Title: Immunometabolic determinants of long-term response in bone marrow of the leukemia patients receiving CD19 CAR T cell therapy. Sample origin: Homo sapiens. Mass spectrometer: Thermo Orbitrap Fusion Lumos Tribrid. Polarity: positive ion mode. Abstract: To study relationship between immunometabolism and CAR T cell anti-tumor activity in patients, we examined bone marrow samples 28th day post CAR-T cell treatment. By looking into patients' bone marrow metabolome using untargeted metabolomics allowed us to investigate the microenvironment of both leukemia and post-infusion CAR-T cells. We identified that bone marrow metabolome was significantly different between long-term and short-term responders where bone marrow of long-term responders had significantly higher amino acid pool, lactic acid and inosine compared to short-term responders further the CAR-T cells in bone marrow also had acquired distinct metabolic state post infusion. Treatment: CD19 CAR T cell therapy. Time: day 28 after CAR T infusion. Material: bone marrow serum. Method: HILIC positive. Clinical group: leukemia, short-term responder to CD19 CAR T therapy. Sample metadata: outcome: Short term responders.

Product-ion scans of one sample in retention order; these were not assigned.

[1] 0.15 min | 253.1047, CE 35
85.9451	30
86.9452	39
127.9555	53
128.9557	91
145.9662	72
146.9664	100
164.9769	44
188.9774	62
206.9879	53
253.1038	58

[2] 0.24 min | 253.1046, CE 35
86.9452	29
127.9556	48
128.9557	69
145.9662	64
146.9663	100
164.9767	28
187.9767	23
188.9772	59
206.9880	44
253.1039	42

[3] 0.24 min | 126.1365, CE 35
42.0336	91
54.9097	28
61.0917	38
62.0884	98
69.0444	100
70.0479	47
70.0648	35

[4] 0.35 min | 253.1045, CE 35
86.9453	37
127.9556	57
128.9558	59
145.9661	70
146.9664	100
163.9766	28
164.9772	31
188.9773	57
206.9878	52
253.1041	37

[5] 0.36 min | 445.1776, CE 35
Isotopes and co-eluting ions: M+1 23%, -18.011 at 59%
59.0602	3
83.0855	3
135.0438	2
201.0461	47
219.0567	100
245.0723	74
273.0676	4
291.0780	13
445.1771	17

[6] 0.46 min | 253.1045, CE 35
86.9453	28
127.9555	32
128.9557	43
145.9662	68
146.9664	100
164.9770	30
188.9775	28
205.9871	27
206.9879	75
253.1039	27

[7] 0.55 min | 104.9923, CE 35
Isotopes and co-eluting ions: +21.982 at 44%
45.0334	38
50.9885	30
58.0648	58
60.0806	63
67.1012	27
77.0382	45
79.0540	43
95.0488	100

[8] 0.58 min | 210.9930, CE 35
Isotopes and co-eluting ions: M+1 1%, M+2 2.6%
43.0177	88
55.0539	91
66.0225	29
67.0540	92
69.0696	43
81.0697	75
86.9452	64
95.0851	100

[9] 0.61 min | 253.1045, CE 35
86.9452	42
127.9554	57
128.9556	86
145.9660	72
146.9663	100
164.9768	27
187.9766	29
188.9775	56
206.9878	63
253.1038	42

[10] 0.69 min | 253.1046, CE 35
86.9452	32
127.9555	37
128.9556	57
145.9662	69
146.9664	100
164.9771	39
188.9776	30
205.9873	35
206.9877	75
253.1040	31

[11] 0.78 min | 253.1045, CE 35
85.9451	22
86.9452	27
127.9556	45
128.9557	66
145.9661	66
146.9663	100
164.9769	30
188.9776	37
206.9882	58
253.1039	34

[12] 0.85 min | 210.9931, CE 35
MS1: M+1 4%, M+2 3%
43.0177	95
43.0541	36
55.0541	88
57.0696	46
66.9465	36
67.0540	86
69.0697	75
81.0695	97
95.0853	100
146.9665	50

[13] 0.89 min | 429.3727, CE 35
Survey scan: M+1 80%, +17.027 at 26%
57.0696	12
71.0852	7
73.0465	12
149.0957	11
163.1113	19
165.0905	100
177.0905	12
191.1061	10
205.1218	11
429.3717	13

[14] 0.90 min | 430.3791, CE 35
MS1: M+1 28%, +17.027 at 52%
136.0878	7
137.0956	4
149.0957	3
163.1113	3
164.0827	36
165.0905	100
166.0938	8
177.0906	3
205.1217	9
430.3791	20

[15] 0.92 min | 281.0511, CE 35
55.0175	100
57.0697	67
59.0491	47
67.0540	66
88.0753	89
109.1011	56
123.1165	63
126.9716	88
145.9666	52
166.0759	70

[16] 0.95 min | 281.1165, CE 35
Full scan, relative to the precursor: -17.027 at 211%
55.0176	100
55.0541	61
57.0697	67
67.0540	79
69.0696	59
81.0696	82
95.0850	100
107.0853	43
109.1009	64
133.0647	47

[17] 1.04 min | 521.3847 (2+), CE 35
89.0593	100
101.0593	20
103.0749	51
133.0854	37
147.1010	28
159.1374	47
391.3566	21
467.3872	31
485.3980	32
503.4085	85

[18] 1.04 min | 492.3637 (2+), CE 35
89.0594	100
101.0595	16
101.0958	16
103.0751	48
133.0856	39
145.1221	21
147.1014	28
159.1378	46
191.1277	14
205.1434	14

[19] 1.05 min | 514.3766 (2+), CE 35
87.0437	18
89.0593	100
101.0593	25
101.0957	16
103.0749	36
133.0854	46
145.1219	17
147.1010	25
159.1375	34
191.1271	13

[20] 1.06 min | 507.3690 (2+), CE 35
89.0593	100
101.0593	20
103.0750	28
133.0855	44
145.1221	27
147.1010	24
178.2892	95
473.8091	20
502.6157	23
507.3661	21

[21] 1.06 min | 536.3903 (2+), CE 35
89.0594	100
126.8729	59
149.5648	58
149.6018	95
149.6133	94
149.6251	73
184.0621	59
260.7307	60
598.3215	61
1019.6226	62

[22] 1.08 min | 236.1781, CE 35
58.0648	5
86.0961	100
87.0994	54

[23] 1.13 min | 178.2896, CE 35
45.0334	48
58.0649	43
71.0809	26
73.8804	27
88.0212	27
91.0540	100
92.8634	27
119.0492	35
120.0810	30

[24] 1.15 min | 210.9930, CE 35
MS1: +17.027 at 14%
41.0384	71
43.0177	100
55.0541	44
59.0490	96
59.9966	38
67.0540	57
70.9330	37
81.0698	86
95.0852	53
163.8444	40

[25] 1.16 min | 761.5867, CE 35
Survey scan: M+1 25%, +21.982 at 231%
86.0962	12
124.9995	7
184.0732	100
185.0765	15
761.5895	4

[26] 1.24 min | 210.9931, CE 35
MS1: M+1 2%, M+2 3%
41.0384	43
43.0176	84
55.0540	76
63.0876	29
67.0540	79
69.0697	47
81.0695	100
83.0851	44
95.0853	70
111.0799	29

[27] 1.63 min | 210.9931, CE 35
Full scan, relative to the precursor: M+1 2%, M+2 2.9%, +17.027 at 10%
43.0176	100
55.0177	30
55.0540	82
67.0539	86
69.0697	39
81.0697	57
83.0851	45
91.9540	28
95.0851	83
105.0697	45

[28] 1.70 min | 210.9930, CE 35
41.0384	32
43.0176	100
55.0540	92
56.0491	35
67.0540	97
69.0696	35
81.0695	85
83.0854	35
95.0853	68
97.1009	33

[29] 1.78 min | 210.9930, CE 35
41.0385	44
43.0177	100
55.0540	93
67.0538	96
70.0650	52
81.0694	95
83.0850	39
85.9450	61
91.0537	56
95.0852	69

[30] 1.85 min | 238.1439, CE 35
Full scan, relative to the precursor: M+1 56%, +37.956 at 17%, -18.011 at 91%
44.0493	14
62.0597	14
72.0441	15
102.0909	55
109.0642	12
121.0644	44
132.9577	10
149.0957	100
175.0987	10
220.1328	20
